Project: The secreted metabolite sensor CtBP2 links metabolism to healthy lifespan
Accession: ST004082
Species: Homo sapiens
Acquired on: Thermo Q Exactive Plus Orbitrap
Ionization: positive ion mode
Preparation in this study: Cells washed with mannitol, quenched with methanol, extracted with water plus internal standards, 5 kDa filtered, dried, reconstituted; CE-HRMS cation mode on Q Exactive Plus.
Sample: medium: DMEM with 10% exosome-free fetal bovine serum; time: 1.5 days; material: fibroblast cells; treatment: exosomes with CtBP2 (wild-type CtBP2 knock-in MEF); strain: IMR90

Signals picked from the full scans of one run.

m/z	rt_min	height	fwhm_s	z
90.055	6.98	3.4e7	3	1
65.060	6.98	3.5e5	3	1
90.055	7.02	5.7e6	2	-
132.077	7.02	3.2e5	3	-
163.071	7.04	2.0e5	4	1
202.180	7.09	6.5e5	2	-
308.631	7.11	4.0e5	3	2
202.180	7.13	2.2e7	3	1
203.183	7.15	2.5e6	4	1
65.060	7.15	3.5e5	4	1
218.138	7.16	1.1e6	2	1
132.077	7.20	2.2e5	8	-
90.055	7.22	2.7e5	4	-
202.180	7.23	5.2e5	5	-
291.129	7.29	1.3e6	3	1
337.142	7.29	2.9e5	4	2
177.087	7.30	1.7e5	7	-
330.134	7.31	1.5e5	3	2
175.107	7.32	2.5e5	2	1
232.154	7.35	3.8e5	2	1
132.077	7.40	2.2e5	9	-
386.713	7.40	1.6e5	3	2
104.071	7.42	5.8e5	4	1
246.170	7.44	2.3e5	2	1
276.155	7.45	7.7e5	3	1
138.581	7.45	1.9e5	3	1
244.110	7.46	5.2e6	2	2
246.170	7.46	4.8e5	2	1
325.160	7.47	7.0e5	3	1
145.049	7.47	2.2e5	3	1
487.213	7.47	1.1e6	3	1
132.077	7.49	2.0e5	5	-
189.123	7.51	4.0e5	2	1
191.102	7.54	1.6e5	4	1
193.082	7.54	1.5e5	3	1
246.206	7.55	2.4e5	2	-
76.039	7.55	1.5e5	2	-
659.984	7.56	2.5e5	4	1
229.118	7.58	2.4e5	7	1
268.104	7.60	2.3e5	2	-
191.066	7.62	2.1e6	2	1
246.206	7.62	8.9e5	5	1
268.104	7.62	6.7e5	3	1
205.082	7.63	6.0e5	2	-
248.222	7.63	4.3e5	2	1
132.077	7.63	2.8e5	7	-
223.074	7.65	1.1e6	2	-
205.082	7.66	1.9e6	2	1
119.089	7.67	1.5e5	2	-
203.139	7.67	4.0e5	3	1
223.074	7.68	9.7e6	3	1
118.086	7.70	5.7e7	3	1
119.089	7.70	3.2e6	3	1
72.081	7.70	2.9e6	4	1
118.086	7.71	5.7e7	4	1
72.081	7.71	2.8e6	3	1
235.165	7.71	1.9e6	3	1
132.076	7.72	7.6e5	3	-
106.050	7.73	1.8e6	2	-
191.066	7.73	4.6e5	3	1
65.060	7.73	3.9e5	3	1
106.050	7.74	1.2e7	2	1
88.039	7.74	3.6e5	2	-
107.053	7.75	6.9e5	2	1
106.050	7.76	2.3e7	2	1
132.076	7.76	1.6e6	3	-
88.039	7.76	6.9e5	3	1
211.092	7.76	4.9e5	3	1
298.096	7.76	4.7e5	3	1
107.053	7.77	8.1e5	3	1
106.050	7.78	2.2e7	2	1
60.044	7.78	3.7e5	4	-
65.060	7.78	2.3e5	2	-
132.076	7.79	1.7e6	3	1
276.216	7.79	9.3e5	2	1
118.086	7.79	8.8e5	3	-
120.065	7.79	2.2e5	2	1
86.096	7.80	2.2e5	2	-
86.096	7.83	6.1e6	2	1
132.102	7.84	7.2e7	2	1
133.105	7.84	5.2e6	2	1
65.060	7.84	2.4e5	2	-
86.096	7.85	8.6e6	3	1
263.196	7.85	2.9e6	3	1
219.134	7.85	1.1e6	4	1
219.097	7.85	1.7e5	3	1
132.102	7.86	8.0e7	3	1
276.216	7.86	3.1e6	2	1
65.060	7.86	4.2e5	4	1
276.216	7.88	4.6e6	2	1
130.086	7.91	2.5e5	2	-
258.169	7.91	1.7e5	3	1
86.096	7.92	5.5e6	2	1
132.102	7.93	9.5e7	2	1
86.096	7.94	7.5e6	3	1
133.105	7.94	6.2e6	3	1
263.196	7.94	3.5e6	3	1
245.113	7.94	2.9e5	4	1
170.057	7.94	1.5e5	2	-
132.102	7.95	7.7e7	3	1
316.211	7.96	4.2e5	4	1
235.092	7.99	1.6e6	2	1
221.076	7.99	1.5e5	3	1
233.149	8.00	2.7e5	6	1
231.170	8.01	2.9e5	4	1
120.065	8.02	2.5e5	4	-
302.196	8.03	9.1e5	4	1
246.144	8.05	2.2e5	4	1
132.102	8.07	2.0e6	4	-
249.063	8.08	1.7e5	3	1
231.097	8.10	2.0e5	5	1
132.077	8.11	8.9e5	9	-
74.060	8.11	2.3e5	2	-
133.060	8.11	1.1e6	2	-
274.273	8.11	8.8e5	2	1
146.117	8.11	2.0e5	3	1
233.113	8.11	2.0e5	2	-
245.185	8.11	1.9e5	3	1
249.108	8.11	1.6e5	4	1
103.058	8.12	1.7e5	2	-
120.065	8.13	8.6e7	2	1
239.123	8.13	4.5e6	3	1
121.068	8.13	4.0e6	2	1
74.060	8.13	2.2e6	3	1
102.055	8.14	5.3e6	4	1
74.060	8.14	1.8e6	5	1
265.114	8.15	1.3e6	3	1
252.119	8.15	1.1e6	3	1
134.064	8.15	5.9e5	4	1
65.060	8.15	4.4e5	3	-
133.060	8.16	1.4e7	3	1
120.068	8.16	4.2e5	3	-
87.055	8.16	1.9e5	4	1
120.050	8.16	1.6e5	4	-
121.069	8.17	2.6e6	2	-
132.102	8.18	3.9e5	4	-
120.065	8.20	5.6e6	3	-
150.058	8.24	1.8e5	2	-
120.065	8.25	1.2e6	4	-
261.144	8.25	2.2e5	5	1
276.118	8.26	1.7e5	4	1
150.058	8.29	2.8e7	2	1
151.061	8.29	1.5e6	2	1
116.070	8.29	8.7e5	2	-
104.053	8.29	4.4e5	3	1
151.057	8.29	2.3e5	2	-
277.139	8.30	1.9e5	4	1
343.160	8.30	1.5e5	3	1
147.076	8.30	1.4e8	2	1
293.145	8.31	2.0e7	3	1
116.070	8.31	1.9e7	2	1
148.079	8.31	7.3e6	4	1
84.044	8.31	2.7e6	3	1
585.283	8.31	1.2e6	3	2
131.053	8.31	5.8e5	4	1
101.071	8.31	3.7e5	4	1
512.249	8.31	3.0e5	3	2
294.142	8.31	2.4e5	3	-
439.214	8.31	1.9e5	3	1
151.184	8.31	1.8e5	3	-
737.091	8.32	2.6e5	3	1
143.133	8.32	1.8e5	3	-
65.060	8.33	4.8e5	8	1
147.096	8.33	1.8e5	4	-
130.050	8.34	1.5e7	4	-
147.080	8.34	4.8e5	5	-
70.065	8.34	4.3e5	2	1
116.070	8.35	8.5e7	2	1
262.139	8.36	7.2e5	5	1
116.070	8.37	8.7e7	3	1
231.134	8.37	4.4e6	4	1
117.067	8.37	3.0e5	4	1
166.053	8.38	1.9e5	7	-
215.059	8.41	1.5e6	2	-
166.053	8.41	2.4e5	8	1
130.050	8.42	6.4e5	3	-
359.155	8.42	4.6e5	2	1
84.044	8.42	3.2e5	2	-
215.059	8.43	2.8e6	3	1
162.076	8.43	1.4e6	3	1
249.071	8.43	7.5e5	2	1
376.232	8.43	7.0e5	2	1
205.097	8.44	9.7e6	3	1
188.070	8.44	9.0e5	3	1
362.112	8.44	7.6e5	3	1
396.124	8.44	6.1e5	2	1
309.128	8.44	1.5e5	3	-
148.060	8.45	1.9e8	3	1
295.113	8.45	1.8e7	5	1
149.064	8.45	9.8e6	5	1
130.050	8.45	6.9e6	5	1
352.149	8.45	2.0e6	3	1
102.055	8.45	2.0e6	5	1
144.077	8.45	2.2e5	2	-
736.272	8.45	2.0e5	4	2
131.034	8.45	1.5e5	3	-
84.044	8.46	4.8e6	4	1
662.745	8.46	1.5e5	4	2
65.060	8.47	4.0e5	4	-
148.040	8.48	3.1e5	3	1
